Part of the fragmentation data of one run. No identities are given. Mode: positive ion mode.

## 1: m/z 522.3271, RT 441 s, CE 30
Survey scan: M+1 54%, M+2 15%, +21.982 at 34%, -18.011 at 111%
88.112/100.0  97.064/77.4  103.135/40.3  120.910/40.4  131.071/42.9  219.816/39.2  457.479/41.2  465.060/41.6

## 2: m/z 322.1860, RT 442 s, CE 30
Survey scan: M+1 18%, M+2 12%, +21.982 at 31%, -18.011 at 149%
50.208/96.8  50.870/97.3  79.526/98.9  127.163/100.0

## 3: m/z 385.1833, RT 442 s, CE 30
88.112/100.0  97.065/80.0  109.065/82.2  184.187/57.7

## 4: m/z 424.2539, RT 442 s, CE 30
54.050/60.4  58.066/56.7  88.112/100.0  133.086/88.8  367.915/73.3

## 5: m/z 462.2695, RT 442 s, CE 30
53.968/36.2  60.081/41.9  88.112/100.0  97.065/41.8  102.128/81.6  169.032/37.4  268.105/43.0  297.705/35.5  333.352/39.3

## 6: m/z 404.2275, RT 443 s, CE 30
59.060/26.1  72.764/24.7  88.112/100.0  294.552/25.3  372.709/22.6

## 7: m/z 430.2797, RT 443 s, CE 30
88.112/100.0  90.861/38.8  102.127/35.3  372.863/32.2

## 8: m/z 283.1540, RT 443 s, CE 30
86.408/82.3  265.390/75.2  283.152/100.0

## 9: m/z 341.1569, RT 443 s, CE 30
53.689/95.8  60.029/88.3  66.609/97.0  67.163/95.8  70.650/100.0  153.156/97.9  158.096/86.7  165.723/90.3  172.237/85.1

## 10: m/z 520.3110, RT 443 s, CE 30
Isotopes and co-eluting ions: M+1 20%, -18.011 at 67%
59.060/78.8  64.980/55.3  88.112/100.0  93.965/46.0  102.127/49.7  113.059/52.1  157.991/46.3  246.000/51.6  257.816/56.0  292.203/47.4

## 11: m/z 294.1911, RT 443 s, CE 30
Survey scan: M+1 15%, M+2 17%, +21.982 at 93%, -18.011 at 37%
52.175/82.1  53.902/81.7  58.239/69.4  59.414/87.7  69.683/84.3  72.845/100.0  127.975/88.3

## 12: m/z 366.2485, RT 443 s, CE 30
68.029/23.0  166.002/26.4  284.295/100.0

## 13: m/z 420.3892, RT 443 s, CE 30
50.013/39.3  59.060/77.7  88.112/100.0  213.812/38.8  280.835/45.9  420.393/42.9

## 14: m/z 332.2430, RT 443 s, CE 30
52.655/51.6  67.484/51.6  75.559/47.5  88.112/100.0  95.383/62.2  96.697/60.3  169.086/86.2  279.427/51.8

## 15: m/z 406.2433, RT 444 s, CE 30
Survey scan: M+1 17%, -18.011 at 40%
52.009/58.7  56.444/55.7  68.342/55.7  88.112/100.0  137.635/51.9  310.043/55.1

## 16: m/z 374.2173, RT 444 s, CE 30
70.887/27.0  74.096/68.3  88.112/100.0  319.234/27.8

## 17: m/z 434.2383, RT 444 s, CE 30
52.057/28.2  59.060/36.9  74.096/42.8  88.112/100.0  97.065/38.6  123.080/32.6  144.185/35.1  183.791/27.9  429.464/29.5

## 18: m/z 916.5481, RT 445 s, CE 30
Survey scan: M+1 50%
119.085/100.0  129.056/5.6  133.065/17.5  258.714/5.5  263.128/29.3  279.124/22.0  361.340/5.8  363.171/17.1  397.809/5.2  419.234/5.9  481.256/5.1

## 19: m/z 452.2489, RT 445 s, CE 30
133.086/100.0  152.827/90.6  202.832/77.1  239.149/77.5

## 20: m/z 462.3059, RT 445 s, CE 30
59.060/39.3  88.112/100.0  102.128/53.0  121.098/25.2  183.110/28.5  379.348/29.1

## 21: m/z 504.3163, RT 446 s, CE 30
59.060/36.7  88.112/100.0  97.064/41.6  219.867/29.8  237.044/31.4  251.137/30.3  289.363/33.7  296.008/33.2  329.795/30.2

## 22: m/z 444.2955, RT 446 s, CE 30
51.033/27.0  88.112/100.0  94.877/29.0  100.112/28.4  102.128/36.0  349.885/25.8

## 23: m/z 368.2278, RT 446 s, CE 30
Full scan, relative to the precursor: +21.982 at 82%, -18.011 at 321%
123.317/100.0  141.088/93.6  208.979/81.9

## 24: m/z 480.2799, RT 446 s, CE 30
88.112/100.0  174.946/47.9  332.955/71.2  380.892/57.0  412.065/47.1

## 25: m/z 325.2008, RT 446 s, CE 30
68.914/92.7  80.073/100.0

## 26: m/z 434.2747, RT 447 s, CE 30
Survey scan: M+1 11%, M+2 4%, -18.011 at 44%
59.060/65.6  74.097/35.8  88.112/100.0  97.066/42.9  99.044/51.1  263.010/39.4

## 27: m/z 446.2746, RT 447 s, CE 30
85.221/22.0  88.112/100.0  115.156/20.0  115.439/24.0  174.305/24.1  175.072/21.7  390.537/23.0

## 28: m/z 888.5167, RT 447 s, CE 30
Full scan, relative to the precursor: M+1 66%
97.914/7.1  119.085/100.0  133.065/12.2  184.074/9.1  191.013/6.5  258.133/6.2  263.128/14.0  279.123/17.5  363.175/6.6  375.174/8.4  481.248/6.2

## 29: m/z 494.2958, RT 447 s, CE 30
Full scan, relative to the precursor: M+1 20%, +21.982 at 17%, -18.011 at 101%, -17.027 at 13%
53.477/77.3  63.833/75.7  69.400/82.7  78.707/72.8  88.112/100.0  97.503/85.5  100.957/78.7

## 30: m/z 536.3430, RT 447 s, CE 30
59.060/100.0  119.129/87.5  237.002/78.9  356.256/81.3  382.212/81.0

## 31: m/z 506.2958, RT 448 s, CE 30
70.419/27.4  88.112/100.0  131.515/20.2  482.580/26.2

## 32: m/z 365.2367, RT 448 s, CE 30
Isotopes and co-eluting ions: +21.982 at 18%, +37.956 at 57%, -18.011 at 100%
59.060/100.0  61.923/79.6  153.996/91.2  346.045/88.5

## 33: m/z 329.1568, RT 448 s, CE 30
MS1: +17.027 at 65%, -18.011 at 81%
57.829/92.8  110.990/70.6  329.157/100.0

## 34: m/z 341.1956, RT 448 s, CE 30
65.010/86.6  78.089/84.2  96.903/89.8  97.064/100.0  109.877/97.1  247.921/82.8

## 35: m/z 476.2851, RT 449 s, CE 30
56.485/41.4  59.060/68.8  62.068/38.8  64.267/47.1  66.712/39.2  67.618/39.8  88.112/100.0  239.358/41.9  390.515/46.4

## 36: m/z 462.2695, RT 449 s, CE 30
88.112/100.0  99.044/33.0  102.128/58.7  123.081/38.3  157.086/34.4  413.254/30.0

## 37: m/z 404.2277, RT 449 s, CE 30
52.771/22.7  56.337/20.1  77.770/22.9  80.412/23.6  88.112/100.0  132.418/20.8  206.628/23.4

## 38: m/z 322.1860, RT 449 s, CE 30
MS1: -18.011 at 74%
50.902/94.1  58.634/88.5  62.632/89.3  70.649/95.0  73.494/100.0

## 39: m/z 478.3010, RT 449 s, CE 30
74.096/8.9  74.302/8.7  74.437/8.5  88.112/100.0  97.065/13.3  165.273/8.7  199.758/7.8

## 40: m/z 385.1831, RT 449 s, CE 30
88.112/86.6  90.120/54.9  97.064/84.0  109.064/76.5  119.118/54.2  123.041/100.0  227.219/58.8  255.121/56.5

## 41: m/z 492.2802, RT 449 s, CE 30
59.060/77.5  88.112/100.0  102.128/86.7  113.045/36.3  146.979/36.3  194.906/40.3  398.924/47.4  463.439/39.1

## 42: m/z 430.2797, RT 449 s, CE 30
83.271/19.2  87.506/20.5  88.112/100.0  155.434/18.8  314.082/19.8  348.610/20.9

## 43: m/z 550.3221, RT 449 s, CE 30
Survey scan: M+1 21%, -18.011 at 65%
84.996/47.4  88.112/100.0  107.988/49.2  267.154/53.9  276.038/48.7  433.984/53.8

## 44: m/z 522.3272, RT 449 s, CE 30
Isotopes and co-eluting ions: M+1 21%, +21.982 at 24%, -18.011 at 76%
63.043/48.4  88.112/100.0  99.044/57.0  102.127/58.6  219.847/48.9

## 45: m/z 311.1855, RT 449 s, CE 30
50.996/69.7  140.067/69.8  237.110/100.0

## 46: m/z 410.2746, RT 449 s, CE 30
52.527/99.1  63.661/99.5  102.681/99.8  127.347/97.4  138.342/85.2  154.755/87.1  186.679/99.5  204.480/96.6  215.940/100.0  235.877/97.3  250.280/90.2

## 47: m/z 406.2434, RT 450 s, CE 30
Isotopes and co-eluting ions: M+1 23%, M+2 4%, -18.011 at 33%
52.967/40.3  88.112/100.0  97.065/58.3  114.051/37.8  123.989/51.7  173.898/44.3  250.129/49.1

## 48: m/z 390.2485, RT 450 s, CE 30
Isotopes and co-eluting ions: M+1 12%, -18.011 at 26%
53.988/8.1  88.112/25.0  149.023/100.0  169.086/9.0  265.220/8.0

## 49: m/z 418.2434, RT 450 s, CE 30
74.096/37.9  88.112/100.0  99.044/53.8  102.127/35.9  124.856/34.5  189.859/34.2  241.913/40.4  288.732/36.1

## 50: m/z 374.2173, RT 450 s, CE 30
67.690/31.9  70.866/33.2  74.096/67.8  75.517/34.0  77.803/32.7  80.659/34.1  88.112/100.0  90.126/34.4

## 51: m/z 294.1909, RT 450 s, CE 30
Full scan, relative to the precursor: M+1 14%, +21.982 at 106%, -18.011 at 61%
81.195/100.0  194.796/82.6  221.117/89.6  286.987/98.8

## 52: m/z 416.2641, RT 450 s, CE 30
88.112/100.0  102.090/29.1  114.089/27.1  220.749/30.8  229.829/30.7  332.752/31.5  340.064/31.4

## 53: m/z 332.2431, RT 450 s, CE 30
88.112/100.0  96.395/54.5  169.087/73.9  246.431/51.4  263.040/50.5

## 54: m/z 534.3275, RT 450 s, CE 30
88.112/100.0  102.128/82.8  104.015/82.9  123.079/99.3  202.802/75.3  288.904/99.5

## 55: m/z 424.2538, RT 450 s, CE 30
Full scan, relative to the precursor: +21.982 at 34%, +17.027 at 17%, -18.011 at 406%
89.059/100.0  236.009/64.4

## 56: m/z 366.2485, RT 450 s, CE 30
99.045/9.3  145.131/8.6  284.294/100.0

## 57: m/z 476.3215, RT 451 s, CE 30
59.060/94.5  74.096/60.7  79.105/51.7  88.112/100.0  97.064/62.5  102.128/85.2  306.085/47.5  328.386/58.1

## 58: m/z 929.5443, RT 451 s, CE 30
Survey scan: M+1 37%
296.135/88.7  857.025/100.0  898.298/87.1

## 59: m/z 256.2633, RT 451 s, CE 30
66.159/15.4  80.759/14.2  84.753/14.7  88.832/12.7  92.530/14.6  99.030/17.7  184.481/13.7  239.126/16.1  256.263/100.0

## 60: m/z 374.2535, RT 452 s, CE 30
59.060/56.6  74.097/31.7  77.945/27.7  88.112/100.0  99.044/44.3  167.109/31.6

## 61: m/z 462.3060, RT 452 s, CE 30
57.918/32.3  59.060/53.6  88.112/100.0  96.963/35.8  97.065/32.6  102.128/88.4

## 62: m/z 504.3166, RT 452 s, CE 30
88.112/100.0  102.128/27.1  162.881/20.0  258.210/22.9

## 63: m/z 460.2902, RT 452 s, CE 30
88.112/66.2  99.043/29.9  102.128/48.0  119.085/77.0  153.090/32.3  159.065/100.0  380.067/27.6  383.315/52.1  420.105/32.1

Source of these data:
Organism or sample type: Caenorhabditis elegans
Acquired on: Thermo Orbitrap ID-X Tribrid
Medium: NGM plates with OP50, 51 mM NaCl
Method: positive mode lipidomics, C18
Time: day 1 adult
Material: whole worms (day 1 adults)
Genotype: osm-8(dr170) mutant
Sample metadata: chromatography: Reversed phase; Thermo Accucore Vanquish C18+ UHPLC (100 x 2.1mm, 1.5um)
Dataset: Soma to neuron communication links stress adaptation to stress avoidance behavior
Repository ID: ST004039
